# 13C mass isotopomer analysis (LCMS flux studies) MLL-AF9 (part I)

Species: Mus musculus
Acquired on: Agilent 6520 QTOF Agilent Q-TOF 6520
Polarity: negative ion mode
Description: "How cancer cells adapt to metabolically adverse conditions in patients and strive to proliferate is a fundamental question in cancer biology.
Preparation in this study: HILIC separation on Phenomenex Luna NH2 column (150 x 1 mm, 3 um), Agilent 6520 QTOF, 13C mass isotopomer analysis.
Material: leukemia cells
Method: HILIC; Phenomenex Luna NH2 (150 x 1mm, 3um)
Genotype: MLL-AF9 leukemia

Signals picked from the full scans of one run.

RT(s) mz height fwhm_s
1711 271.101 1.9e3 17
1711 815.191 1.5e3 29
1712 457.249 1.4e3 35
1712 707.499 1.3e3 29
1712 803.133 1.2e3 41
1712 802.568 1.2e3 28
1713 997.016 1.6e3 45
1713 705.486 1.4e3 22
1713 801.135 1.3e3 45
1713 737.196 1.2e3 11
1713 722.197 1.2e3 11
1714 907.139 4.7e3 35
1714 651.137 4.4e3 49
1714 909.139 4.0e3 34
1714 861.225 3.5e3 23
1714 653.121 2.0e3 30
1714 371.242 1.8e3 39
1715 829.949 1.3e3 37
1716 207.068 3.6e3 265
1716 328.035 1.3e3 8
1716 718.541 1.2e3 7
1716 276.048 1.2e3 17
1717 650.138 4.6e3 53
1717 770.552 3.4e3 290
1717 751.461 2.0e3 11
1717 726.502 1.7e3 21
1717 372.133 1.5e3 137
1717 806.555 1.2e3 15
1718 863.223 2.8e3 24
1718 910.141 2.8e3 28
1718 568.211 1.5e3 21
1718 569.206 1.3e3 44
1718 502.252 1.2e3 9
1719 862.226 2.5e3 28
1719 830.448 1.6e3 23
1719 592.402 1.4e3 59
1719 502.245 1.2e3 43
1720 836.544 3.0e3 89
1720 794.189 1.8e3 13
1720 758.505 1.3e3 39
1720 705.484 1.3e3 8
1721 227.200 1.4e3 75
1721 461.026 1.3e3 26
1722 797.549 4.9e3 179
1722 751.473 2.0e3 24
1722 256.236 1.3e3 32
1722 332.083 1.3e3 6
1722 328.032 1.2e3 33
1722 447.225 1.2e3 26
1723 567.211 2.5e3 62
1723 617.152 2.4e3 18
1723 780.503 1.5e3 12
1723 752.520 1.4e3 36
1723 431.170 1.3e3 6
1724 672.480 4.4e3 136
1724 591.400 3.8e3 71
1724 119.034 2.7e3 114
1724 329.091 2.2e3 80
1724 726.512 1.9e3 14
1724 678.502 1.3e3 39
1724 256.233 1.2e3 12
1725 720.219 3.2e3 31
1725 293.175 2.7e3 132
1725 757.499 2.2e3 41
1725 273.155 1.3e3 42
1725 249.156 1.3e3 11
1726 913.243 3.6e3 72
1726 779.552 1.4e3 32
1726 686.600 1.4e3 9
1726 407.155 1.2e3 39
1727 581.074 4.7e3 143
1727 804.563 1.7e3 37
1727 711.463 1.6e3 76
1727 846.648 1.5e3 11
1727 685.502 1.5e3 11
1727 577.498 1.2e3 17
1727 823.584 1.2e3 5
1728 707.500 1.4e3 9
1729 248.044 1.5e3 9
1729 709.480 1.2e3 19
1730 721.219 2.1e3 32
1730 667.181 1.8e3 24
1730 807.236 1.3e3 35
1731 407.152 1.4e3 28
1731 290.064 1.2e3 7
1732 285.098 3.2e3 327
1732 722.202 2.3e3 24
1732 830.437 1.5e3 16
1732 912.244 1.3e3 11
1732 566.221 1.3e3 27
1732 256.233 1.2e3 11
1733 653.098 1.5e3 88
1733 306.072 1.4e3 10
1733 723.190 1.4e3 18
1733 314.904 1.3e3 62
1735 704.520 1.2e3 63
1736 59.014 4.5e3 90
1736 912.258 1.8e3 28
1736 525.140 1.5e3 35
1736 685.598 1.3e3 28
1736 328.032 1.3e3 43
1736 685.515 1.2e3 8
1737 444.239 5.0e3 87
1737 673.250 2.7e3 36
1737 470.249 1.7e3 8
1737 890.249 1.5e3 18
1738 697.479 3.5e3 38
1738 605.453 3.3e3 157
1738 678.503 1.4e3 90
1738 329.285 1.3e3 16
1738 487.273 1.2e3 50
1739 1047.212 1.6e3 53
1739 752.531 1.6e3 17
1739 306.074 1.5e3 52
1740 271.098 2.1e3 28
1740 683.455 1.2e3 21
1741 631.479 2.0e3 36
1741 497.250 1.6e3 22
1741 709.491 1.2e3 11
1742 855.276 3.6e3 32
1742 751.462 1.9e3 17
1742 1045.209 1.4e3 64
1742 738.205 1.2e3 4
1743 345.087 4.2e3 80
1743 331.100 2.1e3 48
1743 726.506 2.1e3 14
1743 751.527 1.6e3 7
1743 691.491 1.6e3 141
1743 779.542 1.6e3 20
1744 288.068 1.3e3 32
1744 606.458 1.3e3 73
1744 176.044 1.3e3 109
1745 580.079 3.3e3 160
1745 711.468 1.6e3 36
1745 317.094 1.3e3 35
1745 718.534 1.3e3 103
1746 347.086 1.6e3 9
1746 705.505 1.5e3 14
1746 618.422 1.5e3 68
1746 331.915 1.3e3 22
1747 260.919 1.6e3 51
1747 823.593 1.4e3 16
1747 276.933 1.4e3 8
1747 776.160 1.3e3 35
1748 677.502 3.2e3 115
1748 662.515 2.2e3 60
1748 856.281 2.0e3 31
1748 762.559 1.5e3 40
1748 780.513 1.4e3 18
1748 707.507 1.3e3 75
1749 821.601 2.3e3 37
1749 316.063 1.4e3 25
1750 525.316 1.5e3 49
1750 973.220 1.3e3 59
1750 623.085 1.3e3 160
1751 634.488 5.0e3 272
1751 829.157 1.4e3 5
1751 263.053 1.2e3 7
1752 617.419 3.7e3 66
1752 504.098 2.2e3 292
1752 915.244 2.1e3 60
1752 330.080 2.0e3 88
1752 793.572 1.5e3 133
1752 389.120 1.4e3 96
1752 141.015 1.2e3 25
1753 271.099 1.9e3 19
1753 687.520 1.9e3 93
1753 935.250 1.4e3 39
1753 871.686 1.2e3 73
1753 753.499 1.2e3 26
1754 249.974 1.5e3 96
1754 685.509 1.3e3 15
1754 392.289 1.3e3 4
1754 479.173 1.2e3 58
1755 769.535 3.2e3 151
1755 276.050 1.3e3 23
1756 846.639 2.1e3 47
1756 762.545 1.9e3 8
1756 923.190 1.7e3 51
1756 922.193 1.4e3 52
1756 329.921 1.2e3 123
1756 735.237 1.2e3 28
1758 771.200 4.9e3 48
1758 774.182 1.9e3 7
1758 347.090 1.5e3 18
1758 407.157 1.3e3 54
1759 981.279 2.1e3 21
1759 635.481 1.7e3 47
1759 752.522 1.6e3 31
1759 669.460 1.3e3 38
1760 517.148 2.3e3 187
1760 921.192 2.0e3 63
1760 1031.197 1.9e3 47
1760 312.170 1.3e3 187
1760 392.295 1.3e3 9
1761 339.199 2.2e3 210
1761 771.540 1.5e3 101
1761 446.229 1.3e3 11
1761 983.157 1.2e3 58
1761 425.087 1.2e3 103
1762 849.645 2.2e3 86
1762 981.154 1.4e3 39
1763 821.602 2.8e3 12
1764 846.621 2.0e3 8
1764 248.043 1.8e3 62
1764 577.122 1.4e3 100
1764 685.505 1.4e3 12
1764 663.524 1.2e3 11
1764 195.032 1.2e3 70
1765 798.554 2.3e3 144
1765 705.505 1.4e3 28
1766 804.566 1.8e3 63
1766 467.138 1.6e3 42
1766 129.091 1.2e3 159
1767 762.539 2.2e3 36
1767 256.235 1.4e3 67
1767 389.124 1.2e3 10
1768 328.031 1.4e3 26
1768 657.552 1.2e3 21
1769 751.457 1.9e3 6
1770 779.542 1.3e3 14
1770 753.490 1.2e3 8
1771 751.530 1.3e3 6
1772 603.296 2.1e3 20
1772 691.169 1.3e3 21
1773 519.263 2.1e3 16
1773 359.115 1.6e3 142
1773 787.234 1.3e3 32
1774 591.398 1.5e3 7
1775 783.245 4.7e3 40
1775 737.209 2.9e3 45
1775 654.561 1.2e3 20
1776 459.021 1.4e3 22
1776 329.286 1.4e3 43
1777 576.494 4.3e3 124
1777 582.076 1.7e3 74
1777 657.560 1.5e3 16
1779 740.206 1.3e3 34
1780 575.498 4.0e3 121
1780 261.056 2.3e3 81
1780 786.245 1.8e3 39
1780 566.225 1.5e3 63
1780 407.153 1.3e3 9
1781 276.931 1.5e3 32
1782 997.012 2.3e3 8
1783 465.167 4.6e3 6
1784 565.226 2.9e3 62
1785 577.495 1.7e3 100
1785 907.270 1.2e3 26
1786 171.137 1.6e3 133
1787 846.627 2.5e3 21
1787 1043.248 1.5e3 72
1787 1102.324 1.2e3 15
1788 751.456 1.8e3 12
1789 794.310 4.2e3 40
1789 316.062 1.6e3 61
1789 711.467 1.3e3 43
1790 834.283 3.6e3 40
1790 527.312 1.5e3 21
1792 824.583 1.5e3 21
1792 856.300 1.4e3 28
1792 288.064 1.2e3 8
1793 261.055 2.4e3 93
1793 658.570 1.7e3 75
1793 835.282 1.3e3 38
1794 271.100 2.1e3 48
1794 779.531 1.2e3 18
1795 326.034 3.6e3 213
1795 1103.214 1.3e3 38
1795 711.472 1.2e3 11
1796 796.307 1.3e3 27
1796 780.541 1.3e3 10
1796 668.604 1.2e3 10
1796 933.260 1.2e3 53
1797 442.255 1.6e3 10
1797 862.643 1.2e3 15
1797 830.562 1.2e3 9
1798 1042.248 1.5e3 48
1799 467.137 1.6e3 26
1801 1041.249 1.8e3 33
1801 400.052 1.6e3 33
1801 762.537 1.6e3 23
1801 951.219 1.6e3 54
1801 232.921 1.3e3 11
1801 771.550 1.3e3 33
1801 1101.217 1.2e3 34
1801 756.470 1.2e3 15
1802 824.579 1.9e3 52
1802 857.282 1.3e3 56
1803 949.220 2.1e3 42
1803 780.546 1.4e3 19
1804 518.274 2.0e3 68
1804 751.459 1.7e3 4
1805 519.262 1.9e3 8
1805 854.276 1.3e3 51
1806 466.141 3.0e3 6
1806 593.259 2.2e3 31
1806 595.254 1.2e3 43
1807 864.591 2.7e3 9
1807 657.556 1.7e3 18
1807 756.479 1.3e3 9
1808 639.207 1.7e3 6
1809 846.621 3.2e3 22
1809 276.931 1.7e3 117
1809 1104.334 1.4e3 33
1809 594.257 1.2e3 30
1809 852.511 1.2e3 10
1810 345.088 3.7e3 54
1810 752.525 1.7e3 38
1811 347.088 1.7e3 45
1811 950.220 1.7e3 54
1812 1101.333 2.7e3 33
1812 329.091 2.3e3 71
1813 804.569 1.5e3 42
1814 687.520 1.6e3 16
1815 330.080 1.9e3 104
1815 328.032 1.6e3 50
1815 281.247 1.2e3 9
1816 643.434 3.7e3 130
1816 814.562 2.6e3 78
1816 683.554 1.3e3 8
1817 864.604 1.7e3 16
1817 681.546 1.6e3 11
1818 849.606 5.0e3 53
1818 678.516 1.4e3 22
1819 519.266 2.1e3 24
1820 274.051 2.9e3 230
1820 330.968 1.2e3 14
1821 466.139 2.5e3 11
1821 314.904 1.4e3 99
1822 657.552 2.2e3 16
1822 606.454 1.2e3 64
1824 345.085 3.0e3 9
1824 850.607 2.5e3 50
1825 862.651 1.5e3 66
1825 780.558 1.3e3 31
1826 271.155 2.0e3 17
1826 259.918 1.8e3 9
1826 644.436 1.7e3 92
1826 572.480 1.6e3 150
1827 331.101 2.0e3 65
1827 635.485 1.8e3 86
1827 663.519 1.5e3 100
1828 863.561 2.4e3 10
1828 857.267 1.4e3 40
1828 389.121 1.3e3 56
1828 907.284 1.3e3 52
1829 227.200 1.4e3 31
1829 306.075 1.2e3 24
1830 815.568 1.4e3 63
1830 811.225 1.2e3 35
1831 824.586 1.6e3 14
1831 459.021 1.4e3 7
1831 707.515 1.3e3 56
1831 587.502 1.3e3 27
1831 705.521 1.2e3 6
1832 657.542 1.9e3 21
1833 677.515 2.9e3 87
1833 658.571 2.1e3 17
1833 687.523 1.8e3 25
1833 683.554 1.4e3 13
1834 703.518 3.1e3 309
1834 388.130 1.7e3 79
1835 685.510 1.4e3 17
1836 681.550 1.9e3 22
1837 903.303 3.0e3 49
1837 906.303 1.4e3 50
1837 793.570 1.3e3 21
1837 467.134 1.2e3 5
1838 235.180 2.3e3 86
1838 678.523 1.2e3 12
1839 662.523 2.4e3 83
1839 868.603 1.5e3 115
1839 400.050 1.5e3 26
1840 657.549 2.2e3 14
1840 804.577 1.6e3 77
1841 271.154 2.1e3 70
1841 423.093 1.8e3 34
1841 803.568 1.4e3 39
1842 279.231 1.6e3 53
1842 670.453 1.5e3 52
1844 705.519 1.4e3 40
1845 752.543 2.2e3 147
1845 704.521 1.3e3 118
1845 876.620 1.3e3 35
1846 683.564 1.8e3 7
1846 877.594 1.2e3 51
1847 771.559 1.3e3 36
1848 850.629 1.6e3 20
1848 688.613 1.3e3 5
1849 672.478 1.4e3 52
1850 561.319 2.3e3 125
1850 756.476 1.8e3 61
1851 289.061 1.9e3 9
1853 864.643 1.3e3 15
1854 802.564 2.2e3 90
1854 423.088 1.4e3 7
1855 669.452 3.1e3 159
1856 331.099 1.9e3 20
1856 444.235 1.7e3 49
